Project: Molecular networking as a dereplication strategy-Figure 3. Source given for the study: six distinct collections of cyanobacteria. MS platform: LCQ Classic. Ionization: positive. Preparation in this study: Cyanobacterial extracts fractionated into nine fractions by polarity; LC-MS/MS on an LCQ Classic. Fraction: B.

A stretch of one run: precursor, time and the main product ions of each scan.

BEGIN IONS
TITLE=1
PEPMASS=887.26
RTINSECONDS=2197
591.05 999
869.12 662
609.07 403
607.96 26
607.12 26
531.30 19
559.05 16
574.92 10
END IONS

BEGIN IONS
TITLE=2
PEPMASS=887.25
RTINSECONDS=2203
591.07 999
869.11 559
609.07 307
531.19 29
608.09 28
607.14 18
575.11 12
END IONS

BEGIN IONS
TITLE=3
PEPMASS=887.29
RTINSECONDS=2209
591.05 999
869.10 628
609.04 330
531.09 37
607.15 21
608.08 18
END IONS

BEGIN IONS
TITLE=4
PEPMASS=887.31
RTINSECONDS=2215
591.08 999
869.13 691
609.11 339
607.11 31
608.21 29
531.13 18
END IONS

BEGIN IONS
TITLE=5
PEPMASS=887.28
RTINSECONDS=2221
591.07 999
869.12 680
609.11 254
608.35 24
531.13 21
606.97 21
559.06 18
887.26 13
590.35 13
END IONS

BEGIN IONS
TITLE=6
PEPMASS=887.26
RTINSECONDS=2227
591.06 999
869.10 641
609.05 400
531.15 29
607.08 20
607.93 15
887.47 11
END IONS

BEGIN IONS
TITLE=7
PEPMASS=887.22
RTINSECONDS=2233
591.05 999
869.09 659
609.09 340
531.16 43
607.17 35
607.94 24
590.29 19
575.22 13
559.12 12
END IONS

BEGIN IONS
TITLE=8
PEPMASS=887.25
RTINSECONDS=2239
591.05 999
869.14 603
609.11 331
531.16 35
559.18 16
607.99 15
575.05 11
END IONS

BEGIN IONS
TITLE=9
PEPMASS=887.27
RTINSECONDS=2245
591.09 999
869.13 678
609.10 387
531.13 39
608.01 38
607.18 24
887.26 18
END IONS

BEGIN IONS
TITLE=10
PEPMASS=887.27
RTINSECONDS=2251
591.03 999
869.10 582
609.04 298
608.08 54
887.34 37
607.05 29
531.18 26
559.14 13
END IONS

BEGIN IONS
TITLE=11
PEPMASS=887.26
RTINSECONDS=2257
591.04 999
869.13 674
609.11 341
608.34 33
531.17 26
607.05 17
868.43 12
887.26 12
559.00 12
END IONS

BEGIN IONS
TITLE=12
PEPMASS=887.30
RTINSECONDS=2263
591.07 999
869.13 649
609.09 334
608.06 46
531.22 25
559.00 16
607.02 12
END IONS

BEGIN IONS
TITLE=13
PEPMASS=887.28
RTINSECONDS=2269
591.04 999
869.11 648
609.09 348
608.08 35
531.18 28
887.30 27
607.20 15
559.21 10
END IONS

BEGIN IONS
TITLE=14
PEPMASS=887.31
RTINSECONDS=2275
591.05 999
869.13 711
609.10 397
608.09 45
531.08 31
887.36 27
607.05 25
559.19 14
575.05 11
END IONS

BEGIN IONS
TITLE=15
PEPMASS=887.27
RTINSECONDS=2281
591.06 999
869.15 619
609.10 380
868.51 42
608.03 40
531.18 35
887.37 30
607.03 28
END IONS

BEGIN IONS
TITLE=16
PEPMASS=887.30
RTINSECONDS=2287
591.06 999
869.16 637
609.11 372
887.31 50
608.16 50
531.08 29
868.53 29
607.16 19
590.21 10
END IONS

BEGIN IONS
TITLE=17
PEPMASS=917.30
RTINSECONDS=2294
551.21 999
639.05 818
885.18 114
830.24 106
917.23 55
552.14 46
607.09 43
637.09 36
637.98 31
829.36 27
857.23 14
621.31 14
899.42 11
502.02 10
END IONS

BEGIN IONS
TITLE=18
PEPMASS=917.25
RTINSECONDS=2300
551.23 999
639.05 770
885.26 141
638.23 83
830.35 63
917.24 58
552.22 37
607.03 28
502.12 27
829.48 24
857.31 23
637.15 23
899.23 12
579.17 12
END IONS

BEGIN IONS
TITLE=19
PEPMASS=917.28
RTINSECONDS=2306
551.24 999
639.07 899
885.26 130
830.25 83
552.18 74
637.88 60
917.39 46
857.26 28
829.43 25
607.12 25
636.84 21
488.02 18
502.08 17
579.01 11
END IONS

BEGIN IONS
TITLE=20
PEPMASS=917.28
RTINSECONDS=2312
551.25 999
639.05 835
885.26 156
830.44 73
917.31 63
638.01 47
552.15 33
607.07 29
637.06 25
829.25 22
502.10 15
606.13 14
857.33 12
899.13 11
END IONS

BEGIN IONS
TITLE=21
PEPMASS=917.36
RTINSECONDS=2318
639.04 999
551.23 952
885.31 168
830.27 97
917.31 74
637.89 49
552.21 42
607.00 29
637.03 25
487.95 20
606.19 19
829.16 15
899.22 15
502.23 12
END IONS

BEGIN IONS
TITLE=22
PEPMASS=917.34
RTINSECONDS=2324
551.25 999
639.02 908
885.26 127
830.36 78
552.21 66
637.94 52
607.06 41
917.38 34
829.33 28
502.04 24
606.08 24
637.18 18
488.02 18
579.16 12
END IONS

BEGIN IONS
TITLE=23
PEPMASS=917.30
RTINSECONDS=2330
551.23 999
639.07 748
885.23 145
830.34 97
917.27 67
552.19 59
637.78 36
607.14 20
829.16 20
636.97 14
579.18 12
502.14 11
END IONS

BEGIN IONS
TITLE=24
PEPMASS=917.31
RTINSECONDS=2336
551.22 999
639.02 925
885.22 150
830.25 94
552.18 73
606.99 54
917.32 50
637.92 32
829.15 18
899.00 17
637.20 15
831.50 12
502.11 12
606.06 10
END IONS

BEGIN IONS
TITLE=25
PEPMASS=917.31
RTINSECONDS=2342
551.26 999
639.05 910
885.24 129
830.40 74
552.19 56
917.26 53
637.92 32
607.10 32
829.47 28
605.96 24
637.20 20
488.05 15
501.95 13
857.42 13
END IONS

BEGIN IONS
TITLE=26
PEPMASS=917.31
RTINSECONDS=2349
551.24 999
639.06 798
885.30 157
552.14 87
830.34 86
917.29 60
607.09 35
637.82 32
637.05 28
829.35 17
502.13 12
606.00 11
857.21 10
END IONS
